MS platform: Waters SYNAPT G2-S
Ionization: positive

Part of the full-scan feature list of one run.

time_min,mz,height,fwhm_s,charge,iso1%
2.47,167.9171,7.9e2,25,-,-
2.47,224.0893,7.5e2,21,-,-
2.53,127.0383,1.0e3,16,-,-
2.53,449.0257,9.7e2,24,-,-
2.53,344.9968,8.6e2,20,-,-
2.53,206.0544,7.0e2,46,-,-
2.59,175.0014,9.6e3,34,-,-
2.59,329.0247,7.4e3,34,-,-
2.59,691.1534,2.9e3,12,-,-
2.59,272.9686,1.7e3,24,-,-
2.59,274.9862,1.7e3,24,-,-
2.59,452.2476,1.4e3,16,-,-
2.59,438.0647,1.2e3,21,-,-
2.59,412.9740,1.1e3,21,-,-
2.59,226.9407,9.1e2,24,-,-
2.59,141.0712,6.4e2,55,-,-
2.67,603.1115,1.2e4,21,1,27
2.67,621.1180,1.1e4,21,1,22
2.67,556.1395,1.1e4,13,2,45
2.67,290.0578,9.9e3,21,2,25
2.67,327.0023,9.7e3,21,-,-
2.67,356.0792,9.4e3,21,2,25
2.67,224.0376,8.4e3,21,2,21
2.67,590.0776,7.6e3,21,-,-
2.67,208.9754,6.5e3,25,-,-
2.67,722.1187,6.2e3,17,-,-
2.67,311.0299,6.1e3,17,-,-
2.67,537.1653,5.3e3,21,1,23
2.67,236.9701,5.1e3,29,-,-
2.67,181.0094,4.9e3,29,-,-
2.67,249.9779,4.7e3,36,-,-
2.67,673.0863,4.4e3,29,-,-
2.67,613.0673,4.2e3,21,-,-
2.67,192.9801,3.8e3,29,-,-
2.67,323.0056,3.5e3,24,-,-
2.67,599.0866,3.3e3,21,-,-
2.67,120.0196,3.3e3,25,-,-
2.67,250.9849,3.0e3,24,-,-
2.67,190.9650,2.7e3,21,-,-
2.67,454.0399,2.6e3,17,-,-
